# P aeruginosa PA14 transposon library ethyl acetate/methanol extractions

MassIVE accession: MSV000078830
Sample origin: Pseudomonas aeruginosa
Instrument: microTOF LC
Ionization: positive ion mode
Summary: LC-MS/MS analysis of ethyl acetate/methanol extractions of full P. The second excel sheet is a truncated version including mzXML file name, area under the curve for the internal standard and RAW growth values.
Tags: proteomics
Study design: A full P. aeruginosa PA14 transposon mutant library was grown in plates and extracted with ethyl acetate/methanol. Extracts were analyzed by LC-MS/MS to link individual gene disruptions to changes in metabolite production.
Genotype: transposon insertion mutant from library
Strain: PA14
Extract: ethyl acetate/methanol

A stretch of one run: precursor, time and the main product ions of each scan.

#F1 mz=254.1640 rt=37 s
70.0649(3.8),
98.0588(9.2),
122.0957(3.3),
125.0714(18.5),
153.0654(2.6),
167.1177(21.0),
194.1259(4.3),
195.1134(100.0),
196.1134(15.2),
234.9504(3.9),
235.9487(2.3),
237.1402(2.3),
254.1604(10.5)

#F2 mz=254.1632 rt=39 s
98.0614(10.3),
110.0727(3.0),
122.0942(5.5),
125.0716(13.7),
150.0904(3.9),
154.0739(3.9),
167.1180(27.4),
168.1178(2.9),
194.1266(3.8),
195.1131(100.0),
196.1145(9.1),
234.9476(3.0),
237.1321(3.7),
254.1606(7.4)

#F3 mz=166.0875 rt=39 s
77.0384(4.6),
78.0406(4.3),
79.0574(6.0),
92.0594(5.0),
93.0713(5.3),
94.0639(7.3),
103.0554(66.0),
104.0568(10.4),
105.0472(17.6),
120.0815(100.0),
121.0854(10.6)

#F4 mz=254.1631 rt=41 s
70.0686(5.1),
98.0603(10.9),
122.0989(5.9),
125.0728(16.5),
154.0761(4.5),
166.1373(3.4),
167.1184(35.7),
168.1261(2.7),
186.0312(2.2),
194.1272(7.3),
195.1143(100.0),
196.1185(18.6),
197.1150(2.3),
254.1633(12.0)

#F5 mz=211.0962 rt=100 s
107.0251(7.7),
110.0742(12.6),
145.0641(8.7),
153.0633(8.4),
162.1121(7.3),
166.0638(7.3),
167.0687(7.5),
168.0694(100.0),
169.0752(13.8),
170.0797(7.5),
182.0799(10.8),
183.0910(46.4),
196.0654(40.7),
201.0865(10.1)

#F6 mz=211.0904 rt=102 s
68.0508(6.3),
70.0688(6.5),
83.0543(11.3),
93.0408(7.9),
110.0731(22.1),
111.0753(9.0),
141.0541(7.4),
154.0744(10.4),
168.0684(100.0),
169.0733(22.3),
183.0941(27.0),
196.0621(34.0),
197.0690(15.5),
209.1284(7.7)

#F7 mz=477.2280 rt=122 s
150.0541(14.4),
151.0689(8.0),
157.0983(18.8),
168.0646(12.6),
213.1137(7.4),
214.0529(21.0),
215.0599(7.4),
227.1025(11.4),
229.1535(100.0),
230.1622(12.3),
237.1272(12.9),
249.0935(19.0),
336.1410(7.1),
378.1300(17.8)

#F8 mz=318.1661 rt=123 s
102.0917(21.0),
103.0535(19.9),
110.0731(19.2),
125.0727(39.5),
147.1125(27.9),
153.0996(19.2),
160.0773(37.0),
181.0968(34.1),
218.1330(24.6),
227.1194(37.3),
244.1650(33.3),
255.1160(32.6),
300.1725(100.0),
301.1678(20.3)

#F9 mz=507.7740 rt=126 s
155.0932(22.0),
156.0788(20.4),
191.0852(20.1),
208.1128(34.1),
217.1179(100.0),
218.1235(22.6),
226.1246(19.2),
266.1241(54.8),
314.1762(82.0),
315.1807(24.1),
345.1704(31.0),
346.1474(40.9),
363.1767(43.7),
474.2075(30.0)

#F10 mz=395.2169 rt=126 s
110.0716(84.9),
155.0912(43.0),
199.0959(13.9),
217.1228(63.3),
244.1545(28.5),
245.1145(37.3),
248.1161(23.3),
249.0967(34.8),
266.1264(100.0),
267.1240(29.7),
322.1775(16.1),
328.1370(15.8),
345.1670(27.6),
366.1016(14.2)

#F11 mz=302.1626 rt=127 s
70.0684(66.7),
72.0813(24.0),
84.0456(20.4),
115.0840(14.9),
130.0528(20.9),
136.0770(55.4),
147.0779(27.3),
169.1318(100.0),
185.1025(15.4),
197.1281(51.8),
227.1022(48.2),
233.1253(54.5),
234.1300(30.3),
244.1369(55.7)

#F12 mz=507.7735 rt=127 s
110.0704(18.3),
155.0942(25.4),
191.0779(25.7),
217.1177(100.0),
237.1193(32.7),
266.1259(47.9),
314.1727(60.0),
328.1864(23.2),
345.1641(39.1),
346.1527(21.8),
363.1754(34.2),
446.2106(16.5),
473.2241(20.3),
474.2090(38.6)

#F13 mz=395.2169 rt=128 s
110.0726(100.0),
120.0807(26.0),
155.0936(54.5),
217.1160(37.0),
218.1272(15.8),
221.0996(14.7),
245.1149(26.3),
246.1178(23.7),
249.1011(30.2),
250.1085(15.5),
266.1205(89.6),
267.1295(29.7),
345.1676(34.5),
364.1690(15.3)

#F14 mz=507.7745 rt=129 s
110.0730(31.8),
155.0931(24.2),
191.0841(18.1),
217.1177(100.0),
235.1211(17.9),
237.1189(18.5),
246.1222(27.9),
266.1255(30.8),
314.1717(85.9),
345.1656(34.3),
346.1540(30.0),
363.1773(47.8),
473.2291(17.0),
474.2104(33.2)

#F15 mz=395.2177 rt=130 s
110.0720(100.0),
151.0823(13.8),
155.0936(75.8),
156.0929(21.4),
176.0834(12.0),
178.1343(12.0),
184.1064(16.1),
217.1158(38.8),
225.1299(29.1),
245.1125(22.2),
249.0962(32.9),
266.1271(64.0),
322.1759(16.1),
345.1724(14.3)

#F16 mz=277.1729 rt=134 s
70.0641(35.3),
86.0978(32.8),
98.0621(25.3),
110.0701(11.4),
115.0878(24.7),
130.0552(20.0),
137.0701(28.9),
147.0767(34.4),
169.1341(33.1),
173.1274(12.5),
183.1481(100.0),
184.1530(11.4),
211.1437(78.3),
244.1282(21.1)

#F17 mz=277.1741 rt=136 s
70.0631(57.7),
84.0443(23.1),
86.0945(63.8),
98.0607(15.9),
130.0531(41.6),
147.0812(30.1),
151.1229(21.4),
167.1498(15.7),
169.1348(49.0),
183.1495(100.0),
211.1434(92.6),
227.1005(42.0),
244.1275(21.6),
264.2048(17.7)

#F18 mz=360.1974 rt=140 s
70.0653(10.2),
104.0534(14.3),
153.1016(2.3),
181.0989(4.0),
183.1524(3.6),
201.1087(2.8),
217.1279(3.1),
229.1556(100.0),
230.1580(7.6),
231.1576(2.4),
263.1373(2.8),
312.1926(2.3)

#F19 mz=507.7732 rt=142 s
70.0653(36.2),
110.0718(41.3),
181.0992(36.2),
208.1066(24.3),
217.1195(100.0),
264.1304(35.0),
266.1236(69.0),
314.1713(75.4),
328.1780(39.5),
345.1704(53.8),
346.1525(39.8),
363.1775(38.9),
392.1560(26.4),
474.2132(58.3)

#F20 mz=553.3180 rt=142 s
183.1497(20.9),
197.1284(12.7),
211.1461(19.9),
212.1017(19.4),
213.1008(12.2),
229.1545(100.0),
230.1154(82.6),
244.1266(44.1),
245.1203(14.2),
309.1467(20.5),
310.2027(7.9),
325.1823(18.6),
343.1912(8.7),
440.2517(18.9)

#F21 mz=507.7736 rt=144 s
70.0667(30.2),
183.1450(32.8),
217.1166(99.0),
237.1140(40.6),
245.0954(33.8),
255.1165(34.8),
266.1257(40.0),
300.1474(52.8),
314.1697(100.0),
328.1617(36.1),
345.1696(39.0),
346.1574(37.4),
363.1762(45.6),
474.2177(55.1)

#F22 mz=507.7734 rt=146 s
110.0715(27.8),
181.0993(48.9),
213.1258(33.8),
217.1189(100.0),
226.1165(32.3),
245.1119(29.0),
246.1221(46.6),
263.1290(26.7),
266.1291(63.5),
300.1359(28.6),
314.1736(61.7),
328.1701(40.6),
473.2281(31.2),
474.2017(50.7)

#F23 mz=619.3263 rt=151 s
120.0805(16.8),
129.1005(8.4),
181.1006(8.7),
201.1100(18.6),
217.1311(32.3),
226.1554(13.6),
229.1458(14.1),
244.1631(100.0),
245.1420(9.8),
316.1823(10.2),
376.1644(28.5),
391.2375(11.3),
488.2804(17.5),
619.3274(25.9)

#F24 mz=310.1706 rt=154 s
70.0650(27.3),
84.0803(16.1),
85.0849(7.4),
104.0553(6.8),
120.0819(41.2),
129.1017(15.4),
130.0858(24.3),
147.1135(44.7),
181.1030(7.0),
217.1333(42.8),
226.1565(10.4),
244.1657(100.0),
245.1576(8.8),
300.1730(19.7)

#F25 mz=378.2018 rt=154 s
70.0647(17.0),
86.0956(31.6),
116.0730(13.8),
157.0616(47.5),
167.0818(48.7),
175.0764(26.6),
184.1037(26.8),
195.0742(32.4),
201.1246(21.1),
203.0723(38.3),
212.1048(31.2),
229.1555(100.0),
239.1463(18.2),
309.1448(32.4)

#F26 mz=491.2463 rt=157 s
116.0709(19.8),
183.1219(39.6),
199.1092(43.9),
217.1328(100.0),
227.1030(94.6),
228.1067(22.7),
229.1174(28.8),
233.1216(27.7),
245.1256(34.5),
247.1333(19.1),
344.1812(56.5),
376.1645(27.7),
378.1763(26.3),
429.1458(21.2)

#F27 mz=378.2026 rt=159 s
70.0671(11.1),
120.0851(46.3),
139.0928(9.8),
167.0832(17.3),
171.0621(9.8),
184.1586(12.7),
196.0608(10.7),
212.1037(24.1),
217.1331(27.7),
229.1586(100.0),
230.1540(19.5),
233.1188(9.4),
258.0887(10.7),
263.1385(15.3)

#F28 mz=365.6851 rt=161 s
84.0416(11.1),
122.0656(13.2),
130.0889(34.4),
147.1145(35.8),
148.0580(11.5),
167.0806(75.7),
195.0762(12.5),
196.1192(12.2),
217.1317(13.9),
226.1519(15.6),
227.1485(12.8),
244.1658(100.0),
245.1654(16.3),
267.0902(16.3)

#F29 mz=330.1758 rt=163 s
70.0642(38.5),
120.0794(17.4),
141.1037(43.1),
152.0756(14.8),
169.0969(100.0),
174.0344(15.6),
183.1105(27.5),
199.1123(33.3),
217.1346(31.2),
218.1402(15.1),
227.1039(23.6),
245.1263(28.6),
270.1656(40.0),
298.1556(57.4)

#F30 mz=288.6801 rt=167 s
83.0627(6.1),
86.0942(6.1),
95.0558(6.1),
107.0580(16.2),
110.0727(100.0),
116.0746(13.2),
137.1077(7.1),
155.0093(6.1),
159.0749(5.6),
178.1319(47.4),
223.1571(45.0),
224.1606(9.5),
251.1514(7.8),
270.1928(6.1)

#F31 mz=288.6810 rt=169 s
86.0962(10.7),
93.0406(13.2),
95.0619(8.5),
110.0728(100.0),
116.0724(10.5),
158.0577(11.4),
166.0553(12.0),
178.1351(41.2),
179.1344(8.9),
202.1088(10.7),
206.1227(8.9),
221.1404(10.3),
223.1550(37.1),
251.1498(14.0)

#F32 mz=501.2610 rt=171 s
136.0769(13.5),
155.0855(17.7),
183.1523(17.7),
184.0732(12.3),
213.0870(28.3),
217.1351(14.6),
229.1008(15.2),
230.1142(100.0),
233.1270(17.1),
245.1311(11.3),
252.1371(14.9),
261.1244(20.4),
337.2216(19.9),
365.2158(11.6)

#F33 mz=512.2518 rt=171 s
120.0807(31.4),
136.0753(100.0),
155.0826(21.4),
183.1457(32.2),
198.0608(18.2),
213.0824(20.4),
217.1313(70.7),
230.1161(43.6),
233.1324(24.6),
245.1264(21.4),
261.1361(20.4),
359.2087(28.9),
502.2710(32.9),
506.2718(19.3)

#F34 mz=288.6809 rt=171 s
96.0589(10.4),
110.0738(100.0),
116.0712(38.8),
130.0582(9.3),
139.0701(9.3),
178.1341(68.6),
179.1341(26.3),
183.1478(9.3),
184.1713(17.8),
206.1330(14.6),
223.1584(73.4),
251.1546(11.2),
252.1583(11.7),
286.1976(9.0)

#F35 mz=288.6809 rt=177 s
70.0634(6.6),
110.0734(100.0),
113.1028(7.0),
147.1055(9.9),
178.1351(62.3),
179.1377(7.0),
183.1452(6.8),
198.0942(16.8),
202.1046(6.6),
223.1558(39.3),
224.1652(7.0),
229.1827(11.2),
240.1487(7.2),
251.1507(11.2)

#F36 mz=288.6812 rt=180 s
70.0653(14.3),
95.0622(12.9),
110.0717(100.0),
116.0711(27.0),
118.0778(8.8),
138.1323(8.3),
159.0713(16.4),
178.1322(23.1),
199.0941(8.5),
223.1548(81.5),
224.1560(11.1),
244.9237(8.5),
251.1478(20.6),
271.1895(9.9)

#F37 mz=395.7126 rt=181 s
70.0656(28.4),
120.0824(57.9),
136.0767(100.0),
148.0734(28.4),
155.0852(37.8),
177.1169(13.7),
217.1357(67.6),
218.1367(15.4),
229.1513(44.8),
233.1300(51.2),
245.1277(67.9),
257.1320(17.7),
261.1261(50.5),
302.1673(16.1)

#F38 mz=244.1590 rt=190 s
120.0696(10.1),
154.0741(16.7),
158.0608(36.9),
159.0653(100.0),
162.0550(23.2),
172.0746(71.7),
173.0851(14.5),
184.0766(36.9),
185.0763(23.2),
187.0586(21.0),
188.0713(15.2),
216.0984(13.8),
224.1077(13.8),
242.1478(40.6)

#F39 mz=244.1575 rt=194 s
120.0806(12.3),
133.0408(11.3),
159.0678(100.0),
160.0760(10.6),
172.0725(100.0),
173.0852(19.5),
175.0634(38.6),
176.0580(10.9),
183.0614(11.3),
184.0779(57.0),
187.0848(11.6),
200.0661(21.8),
210.0509(10.2),
212.1067(11.3)

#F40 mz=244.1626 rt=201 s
146.0591(9.1),
159.0680(100.0),
160.0686(11.5),
162.0549(8.0),
172.0762(60.3),
175.0613(30.3),
183.0699(9.1),
184.0746(10.8),
185.0849(17.1),
186.1095(12.9),
188.0792(9.4),
200.0772(11.5),
242.1543(15.7),
244.1659(85.7)

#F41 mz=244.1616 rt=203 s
134.0868(12.5),
146.0635(17.8),
159.0681(100.0),
160.0731(34.1),
162.0527(31.1),
172.0742(54.9),
173.0767(22.4),
174.0508(12.9),
175.0633(26.5),
184.0718(25.0),
192.0607(12.5),
198.0903(18.9),
210.0869(12.9),
217.1022(12.1)

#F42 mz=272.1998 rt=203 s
84.0764(9.8),
131.0704(8.2),
159.0694(56.6),
160.0650(15.9),
162.9976(8.5),
172.0745(33.1),
179.0561(9.0),
183.0593(7.7),
184.0751(33.1),
185.0819(14.3),
189.0778(7.1),
256.1300(7.4),
270.1823(88.4),
272.1999(100.0)

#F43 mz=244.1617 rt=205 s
70.0633(5.1),
146.0564(5.3),
158.0554(8.3),
159.0667(100.0),
162.0388(7.0),
168.0820(7.3),
172.0773(14.8),
173.0813(7.0),
175.0647(8.3),
184.0707(19.9),
186.0865(8.5),
197.0841(4.9),
201.0771(6.2),
210.0971(12.0)

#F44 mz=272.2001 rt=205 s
130.0581(6.3),
159.0684(40.3),
160.0753(13.2),
172.0731(36.7),
174.0509(8.3),
175.0553(7.7),
184.0755(43.4),
185.0838(27.5),
186.0846(6.9),
187.0905(6.3),
188.0660(8.4),
214.1259(7.3),
270.1844(45.6),
272.2011(100.0)

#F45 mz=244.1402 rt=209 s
130.0652(17.7),
158.0634(33.3),
159.0676(100.0),
162.0578(18.8),
168.0817(15.1),
172.0730(81.2),
174.0521(24.0),
175.0638(35.1),
176.0657(24.4),
183.0665(14.1),
184.0700(17.7),
196.0763(18.5),
212.1075(12.9),
242.1505(14.7)

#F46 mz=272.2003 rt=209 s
117.0544(5.1),
158.0551(4.9),
159.0676(40.6),
172.0754(17.4),
173.0872(6.9),
175.0611(13.3),
184.0749(31.4),
185.0833(10.6),
186.0863(11.5),
207.1323(4.1),
228.1265(3.7),
250.9243(3.7),
270.1830(42.9),
272.2011(100.0)

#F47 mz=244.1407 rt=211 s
130.0653(14.0),
146.0557(16.4),
158.0618(19.9),
159.0681(100.0),
170.0627(14.2),
172.0746(50.5),
173.0787(17.3),
175.0642(30.3),
176.0725(17.3),
183.0660(15.6),
184.0771(27.7),
185.0840(18.7),
186.0582(14.5),
212.1081(27.7)

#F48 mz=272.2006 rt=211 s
144.0674(4.0),
147.0724(5.7),
158.0633(4.3),
159.0681(54.2),
160.0730(7.2),
169.0916(4.5),
172.0807(12.5),
175.0588(6.3),
184.0736(22.8),
185.0831(11.7),
186.0881(10.8),
223.1544(4.4),
270.1867(39.9),
272.1988(100.0)

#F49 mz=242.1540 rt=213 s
128.0520(17.3),
159.0696(100.0),
160.0727(21.1),
166.0713(19.5),
172.0762(48.1),
173.0880(20.0),
174.0504(41.1),
176.0711(22.7),
184.0746(58.9),
185.0827(57.9),
189.0774(26.0),
200.0656(20.5),
202.0811(18.4),
242.1553(35.1)

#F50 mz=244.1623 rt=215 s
97.0734(11.5),
132.0426(19.2),
145.0560(15.6),
159.0696(100.0),
160.0748(21.8),
172.0760(27.4),
173.0823(26.3),
175.0646(25.7),
183.0612(18.6),
184.0766(41.6),
185.0814(29.5),
186.0644(29.5),
212.1066(26.0),
242.1547(26.3)

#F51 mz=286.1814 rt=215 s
147.0665(18.1),
158.0650(15.0),
159.0689(68.2),
162.0571(37.1),
174.0557(16.8),
184.0761(52.3),
186.0844(24.3),
188.0623(12.5),
198.0867(83.5),
199.0885(18.1),
270.1846(77.0),
271.1914(20.6),
284.1640(15.0),
286.1823(100.0)

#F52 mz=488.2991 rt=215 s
182.1568(7.4),
184.0716(6.6),
185.1281(6.9),
230.1593(7.4),
232.1459(10.5),
242.1674(8.4),
244.1572(9.2),
260.1628(13.3),
357.2154(6.6),
383.2366(6.9),
386.1621(7.1),
413.2632(6.9),
470.3145(13.0),
488.2968(100.0)

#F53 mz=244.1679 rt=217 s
144.0368(5.4),
146.0605(7.6),
147.0665(6.8),
158.0607(10.2),
159.0673(90.4),
160.0717(18.3),
162.0548(5.7),
168.0818(7.3),
172.0770(21.4),
173.0820(18.0),
184.0754(30.0),
185.0824(18.0),
242.1503(14.6),
244.1698(100.0)

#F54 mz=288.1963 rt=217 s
159.0684(77.9),
160.0810(14.7),
162.0508(20.7),
172.0731(60.8),
176.0747(15.7),
184.0733(27.4),
185.0812(14.3),
186.0910(50.7),
188.0745(22.4),
198.0920(44.5),
270.1859(75.1),
271.1936(17.1),
286.1808(43.3),
288.1968(100.0)

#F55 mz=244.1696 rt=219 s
116.0498(2.6),
120.0497(3.9),
146.0563(5.5),
159.0659(56.8),
160.0698(3.6),
172.0771(14.8),
173.0808(3.4),
175.0625(11.9),
184.0751(18.7),
185.0823(3.4),
186.0555(4.0),
198.0904(3.4),
242.1565(11.7),
244.1688(100.0)

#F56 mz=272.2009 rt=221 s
158.0742(3.6),
159.0671(52.9),
160.0729(3.5),
168.0821(5.1),
172.0745(21.8),
173.0960(3.6),
175.0658(10.8),
184.0751(38.2),
185.0824(22.8),
186.0870(3.6),
198.0876(5.5),
200.0971(3.5),
270.1868(43.4),
272.1997(100.0)

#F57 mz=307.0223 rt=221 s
146.0636(18.1),
160.0651(13.8),
166.1539(11.2),
175.0350(15.2),
184.0805(22.5),
189.1042(11.6),
194.0979(12.0),
202.0958(10.9),
203.0302(35.2),
219.9896(11.6),
263.0049(13.8),
286.1816(100.0),
287.1877(31.2),
305.1945(11.6)

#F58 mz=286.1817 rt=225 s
158.0567(36.2),
159.0663(93.0),
160.0669(26.9),
162.0562(52.6),
172.0756(30.8),
175.0629(53.5),
176.0704(27.6),
184.0748(74.7),
185.0830(28.9),
186.0895(32.1),
188.0643(26.9),
198.0884(23.7),
270.1868(80.5),
286.1815(100.0)

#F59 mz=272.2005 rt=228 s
130.0653(5.8),
158.0611(4.2),
159.0667(56.2),
160.0709(7.3),
168.0819(3.4),
172.0767(15.6),
175.0589(6.6),
184.0762(22.3),
185.0811(11.1),
186.0844(7.6),
198.0964(6.9),
200.9414(3.2),
270.1849(66.8),
272.2016(100.0)

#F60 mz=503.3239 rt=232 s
135.1147(6.6),
230.1305(4.6),
242.1584(9.3),
243.1607(4.2),
244.1666(100.0),
245.1747(13.4),
246.1539(11.9),
258.1515(4.6),
260.1635(40.4),
275.1922(4.6),
282.0332(4.9),
327.6522(5.1),
329.1769(5.3),
335.2180(4.4)

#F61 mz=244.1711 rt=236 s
147.0679(2.5),
158.0603(2.6),
159.0689(54.6),
160.0726(8.3),
168.0807(6.6),
172.0757(20.6),
173.0797(6.1),
175.0630(6.7),
184.0753(30.9),
185.0825(15.4),
186.0852(4.8),
198.0906(2.1),
242.1521(20.0),
244.1698(100.0)

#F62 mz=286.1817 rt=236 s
159.0684(57.5),
160.0754(11.7),
162.0576(20.1),
172.0741(16.4),
175.0622(11.5),
183.0725(12.5),
184.0763(48.5),
186.0869(12.0),
188.0712(12.1),
198.0916(29.4),
199.0914(12.6),
212.1048(10.8),
270.1876(12.4),
286.1775(100.0)

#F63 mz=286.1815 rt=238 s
146.0587(10.4),
159.0678(56.1),
160.0777(10.5),
162.0571(32.4),
172.0763(21.9),
175.0608(31.1),
184.0742(33.9),
185.0789(12.3),
188.0750(18.7),
198.0927(34.2),
199.0928(11.9),
201.0797(9.5),
226.1244(9.3),
286.1812(100.0)

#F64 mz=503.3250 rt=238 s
109.0987(2.5),
153.1321(4.5),
159.0680(5.0),
171.1430(2.1),
242.1517(4.8),
243.1591(2.8),
244.1704(100.0),
245.1725(26.2),
258.1472(2.8),
259.1477(3.2),
260.1632(35.9),
261.1725(5.7),
383.0999(2.1),
433.7654(2.3)

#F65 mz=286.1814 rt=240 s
158.0588(21.0),
159.0662(53.3),
160.0698(10.9),
162.0577(17.3),
172.0768(12.8),
175.0612(27.9),
183.0652(11.3),
184.0719(35.5),
185.0809(11.3),
186.0880(13.2),
198.0905(32.7),
199.0955(12.1),
200.0722(10.2),
286.1812(100.0)

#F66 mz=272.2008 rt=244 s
130.0679(2.6),
159.0684(51.9),
160.0725(8.8),
162.0562(3.1),
168.0799(3.8),
172.0759(17.9),
173.0812(4.2),
175.0638(4.0),
184.0769(24.9),
185.0837(13.6),
186.0883(11.7),
198.0979(4.8),
270.1863(45.6),
272.2018(100.0)

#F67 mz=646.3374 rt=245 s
162.0508(6.3),
258.1882(9.7),
260.1629(100.0),
261.1694(34.7),
371.1624(5.0),
373.0983(8.4),
377.1228(5.0),
383.7493(12.0),
390.1186(5.0),
406.9012(6.0),
580.3094(6.0)

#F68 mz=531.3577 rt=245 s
147.0668(5.0),
159.0698(5.2),
185.0822(3.9),
198.0788(4.3),
260.1638(83.9),
261.1680(16.0),
270.1864(98.3),
271.1879(13.6),
272.1978(100.0),
273.2021(9.2),
274.1848(11.8),
298.0986(3.9),
410.9872(4.5),
487.0563(5.3)

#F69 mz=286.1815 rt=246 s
158.0609(14.1),
159.0682(65.9),
162.0569(14.6),
172.0750(25.6),
174.0555(9.8),
175.0638(42.7),
183.0671(13.3),
184.0760(35.1),
185.0835(13.0),
186.0856(31.8),
188.0712(17.1),
198.0900(40.1),
199.0958(14.4),
286.1805(100.0)

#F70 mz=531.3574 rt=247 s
152.1418(4.7),
159.0667(5.6),
216.1266(4.7),
251.9658(4.6),
260.1654(63.9),
261.1701(12.4),
270.1864(100.0),
271.1857(24.8),
272.1985(81.8),
273.2040(16.1),
274.1780(33.9),
286.1587(6.7),
460.2709(4.2),
528.3349(4.2)

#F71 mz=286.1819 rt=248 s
158.0605(12.3),
159.0688(61.3),
162.0567(15.5),
172.0765(16.9),
175.0620(26.4),
183.0676(9.0),
184.0754(29.4),
185.0836(10.2),
186.0841(15.2),
198.0915(31.9),
199.0933(7.1),
270.1872(7.0),
284.2008(7.6),
286.1805(100.0)

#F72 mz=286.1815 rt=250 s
158.0612(9.5),
159.0670(54.8),
162.0557(26.8),
172.0738(19.6),
175.0610(15.9),
176.0670(10.8),
184.0756(24.1),
185.0805(11.6),
186.0866(12.2),
188.0702(9.6),
198.0929(35.6),
212.1050(10.0),
284.1995(8.6),
286.1808(100.0)

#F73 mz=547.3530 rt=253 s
159.0684(2.3),
162.0550(2.6),
185.0849(2.5),
226.1290(2.7),
260.1643(30.9),
261.1721(3.8),
270.1839(4.2),
272.2016(3.6),
274.1752(2.8),
285.1935(2.4),
286.1792(100.0),
287.1846(24.0),
288.1968(84.3),
289.1978(12.5)

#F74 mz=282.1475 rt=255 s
145.0486(19.5),
156.0787(23.4),
158.0612(57.8),
159.0681(100.0),
170.0629(20.1),
172.0781(76.0),
173.0853(20.8),
183.0788(22.1),
184.0764(59.1),
185.0892(20.8),
198.0877(41.6),
202.0727(18.8),
249.0504(20.1),
280.1312(26.6)

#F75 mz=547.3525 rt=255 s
159.0668(2.2),
172.0721(2.6),
198.0877(2.9),
259.1905(2.6),
260.1664(21.6),
261.1689(3.8),
272.1971(8.3),
273.2048(4.5),
274.1802(2.5),
286.1812(100.0),
287.1831(27.3),
288.1953(62.1),
289.1987(9.4),
290.1996(3.1)

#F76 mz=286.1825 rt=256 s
158.0609(13.4),
159.0685(64.0),
160.0759(7.9),
162.0562(15.1),
172.0765(15.4),
175.0627(20.8),
183.0679(16.5),
184.0754(36.1),
185.0839(15.9),
186.0842(15.0),
188.0707(12.1),
198.0912(49.5),
212.1065(10.2),
286.1817(100.0)

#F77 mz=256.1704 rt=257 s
146.0608(14.4),
147.0673(14.8),
158.0636(10.5),
159.0680(100.0),
160.0733(10.2),
172.0791(28.1),
175.0621(61.9),
176.0687(10.5),
184.0730(32.3),
185.0822(20.8),
186.0568(93.2),
188.0702(10.7),
202.0901(12.0),
256.1719(43.2)

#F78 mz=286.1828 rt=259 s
158.0592(10.6),
159.0689(62.6),
162.0552(23.3),
172.0755(21.7),
175.0637(14.0),
183.0675(12.8),
184.0755(29.7),
185.0836(9.9),
186.0838(15.9),
188.0694(7.7),
198.0914(42.2),
199.0953(7.0),
284.2043(6.9),
286.1816(100.0)

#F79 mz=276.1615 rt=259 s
147.0680(11.9),
159.0679(35.6),
160.0699(6.9),
162.0532(7.1),
172.0782(6.2),
173.0831(7.4),
175.0629(76.9),
176.0646(8.9),
186.0917(13.7),
188.0708(15.9),
202.0871(11.1),
273.2084(14.1),
274.1837(100.0),
276.1645(12.9)

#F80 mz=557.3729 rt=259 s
162.0471(6.8),
185.0852(6.4),
270.1866(100.0),
271.1908(23.7),
272.2017(60.2),
273.2020(7.6),
274.1796(10.3),
284.2106(7.7),
285.2035(5.8),
286.1827(67.4),
287.1842(22.6),
288.1953(45.4),
289.1972(8.8),
298.2177(10.3)

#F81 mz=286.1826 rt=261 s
158.0591(13.7),
159.0691(74.8),
162.0557(26.8),
172.0755(28.7),
175.0626(26.0),
183.0697(10.6),
184.0749(37.2),
185.0814(11.8),
186.0877(17.3),
188.0728(10.2),
198.0909(44.4),
199.0951(10.7),
284.1984(12.2),
286.1812(100.0)

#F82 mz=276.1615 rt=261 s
146.0597(9.1),
158.0656(5.9),
159.0677(48.5),
160.0704(10.3),
162.0542(9.1),
172.0758(11.0),
175.0627(93.3),
176.0695(9.4),
186.0910(12.2),
188.0710(19.1),
202.0873(10.1),
273.2036(14.7),
274.1836(100.0),
276.1628(26.4)

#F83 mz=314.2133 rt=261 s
158.0598(21.9),
159.0653(68.1),
162.0561(32.3),
172.0769(48.3),
173.0822(18.1),
174.0569(19.1),
175.0649(22.6),
176.0708(17.7),
184.0769(38.5),
185.0815(19.4),
186.0939(26.4),
189.0747(19.1),
202.0819(14.6),
314.2088(100.0)

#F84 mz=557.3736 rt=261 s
162.0581(5.1),
185.0836(5.3),
198.0950(5.2),
260.1562(4.0),
270.1868(100.0),
271.1848(14.7),
272.2034(62.5),
273.2082(18.0),
274.1866(8.0),
284.2004(5.9),
286.1813(58.9),
287.1828(12.1),
288.1977(35.7),
289.1980(3.6)

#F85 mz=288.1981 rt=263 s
158.0600(6.7),
159.0685(53.0),
160.0722(7.2),
162.0548(13.7),
172.0763(11.9),
175.0641(13.6),
183.0686(4.0),
184.0755(17.7),
185.0812(4.8),
186.0887(17.6),
188.0720(5.3),
198.0925(13.0),
286.1815(30.6),
288.1966(100.0)

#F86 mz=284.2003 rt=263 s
158.0598(35.3),
159.0672(100.0),
162.0559(43.2),
172.0763(33.8),
175.0646(29.1),
183.0692(32.8),
184.0748(86.7),
185.0835(20.9),
186.0642(22.1),
198.0913(92.9),
212.1100(18.3),
226.1250(17.3),
240.1365(17.6),
284.2003(49.7)

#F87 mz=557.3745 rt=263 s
188.0628(3.1),
268.1640(6.6),
270.1860(100.0),
271.1881(28.6),
272.2017(62.6),
273.2039(15.5),
274.1929(3.9),
284.1939(5.0),
285.2081(3.9),
286.1825(55.9),
287.1873(12.3),
288.1982(42.8),
289.2003(9.6),
298.2211(7.1)

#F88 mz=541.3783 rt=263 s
159.0694(2.4),
185.0827(2.1),
270.1867(100.0),
271.1920(20.7),
272.2014(88.4),
273.2065(11.5),
274.1767(2.8)

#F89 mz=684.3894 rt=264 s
181.0320(3.5),
245.1130(4.9),
270.1863(100.0),
271.1868(16.1),
272.2028(66.3),
273.2042(6.4),
288.1837(4.0),
316.1823(4.3),
357.1353(6.8),
363.1437(3.2),
371.1610(4.3),
379.1681(3.5),
409.2189(3.0),
512.0139(3.2)

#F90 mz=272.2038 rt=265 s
130.0658(1.2),
158.0602(1.6),
159.0691(43.5),
160.0725(6.8),
168.0816(4.4),
172.0769(20.8),
173.0816(4.6),
175.0633(2.4),
184.0770(28.5),
185.0829(16.8),
186.0898(8.3),
198.0914(3.3),
270.1878(36.5),
272.2032(100.0)

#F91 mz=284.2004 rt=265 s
146.0589(20.2),
158.0605(27.9),
159.0674(80.8),
162.0549(32.8),
172.0760(39.9),
175.0619(36.1),
183.0673(31.2),
184.0761(70.2),
185.0838(27.7),
186.0623(36.4),
198.0912(100.0),
212.1042(32.9),
240.1382(19.7),
284.1990(61.1)
